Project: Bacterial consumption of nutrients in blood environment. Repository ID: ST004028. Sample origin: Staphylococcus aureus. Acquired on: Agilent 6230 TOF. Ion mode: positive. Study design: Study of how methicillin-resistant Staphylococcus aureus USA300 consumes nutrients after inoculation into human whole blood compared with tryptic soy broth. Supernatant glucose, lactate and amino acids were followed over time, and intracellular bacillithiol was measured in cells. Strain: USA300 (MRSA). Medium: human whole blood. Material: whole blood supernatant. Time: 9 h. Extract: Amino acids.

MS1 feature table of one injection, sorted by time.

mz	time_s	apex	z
192.059	986	9.9e3	-
171.077	987	1.2e4	-
285.101	987	1.1e4	-
212.097	987	7.7e3	-
115.046	988	2.7e4	-
315.025	988	8.7e3	-
189.061	988	7.4e3	-
235.165	988	6.8e3	-
337.056	989	1.1e4	-
294.016	989	8.6e3	-
272.096	991	9.8e3	-
273.077	991	9.2e3	-
150.121	991	8.7e3	-
280.174	991	7.5e3	-
223.094	994	1.5e4	-
112.553	994	1.4e4	-
236.088	994	8.2e3	-
76.036	995	1.7e4	-
176.042	995	8.2e3	-
277.098	996	8.0e3	-
150.123	999	1.0e4	-
221.116	1000	2.2e4	-
302.971	1000	7.7e3	-
221.067	1002	1.1e4	-
199.080	1002	9.2e3	-
68.020	1002	7.1e3	-
127.031	1003	3.6e4	-
248.085	1003	1.4e4	-
252.989	1003	7.1e3	-
216.081	1004	8.1e3	-
278.210	1005	1.7e4	-
249.088	1005	9.5e3	-
144.119	1006	1.5e4	-
84.995	1006	1.3e4	-
362.980	1006	7.2e3	-
321.029	1006	7.1e3	-
219.139	1007	7.5e3	-
218.150	1007	6.7e3	-
209.185	1008	8.0e3	-
199.126	1008	8.0e3	-
127.045	1009	3.6e4	-
205.051	1009	1.3e4	-
321.022	1009	7.1e3	-
252.991	1010	7.8e3	-
520.343	1010	7.6e3	-
322.186	1011	1.7e4	-
192.059	1011	1.1e4	-
175.030	1011	8.3e3	-
154.071	1011	7.1e3	-
188.059	1012	1.5e4	-
305.113	1012	1.3e4	-
248.080	1012	1.1e4	-
232.100	1012	1.1e4	-
262.086	1013	1.1e4	-
142.073	1013	8.8e3	-
219.056	1013	8.3e3	-
212.096	1013	8.1e3	-
362.974	1013	7.4e3	-
254.103	1013	7.2e3	-
146.575	1013	6.9e3	-
200.049	1014	1.3e4	-
178.122	1015	9.2e3	-
204.025	1015	8.7e3	-
316.987	1015	7.3e3	-
280.170	1015	7.2e3	-
313.999	1016	9.5e3	-
191.057	1016	7.8e3	-
216.078	1016	7.7e3	-
200.006	1018	2.0e4	-
172.086	1018	9.4e3	-
273.080	1018	8.9e3	-
285.110	1019	1.2e4	-
113.049	1019	7.8e3	-
147.002	1019	6.9e3	-
221.066	1020	1.1e4	-
249.096	1020	1.0e4	-
176.140	1020	7.4e3	-
321.027	1021	7.9e3	-
113.046	1022	8.4e3	-
232.102	1023	1.2e4	-
189.062	1023	7.5e3	-
159.004	1025	1.8e4	-
287.091	1025	1.4e4	-
337.053	1025	9.8e3	-
302.972	1025	8.4e3	-
212.101	1025	8.3e3	-
224.103	1025	7.8e3	-
178.119	1026	8.6e3	-
321.028	1026	7.5e3	-
228.097	1027	2.6e4	-
262.088	1027	1.1e4	-
285.104	1027	1.1e4	-
293.042	1027	7.4e3	-
276.083	1028	8.7e3	-
179.543	1028	7.8e3	-
268.124	1028	7.8e3	-
281.127	1028	7.6e3	-
322.184	1029	1.8e4	-
142.070	1029	1.1e4	-
328.968	1029	8.2e3	-
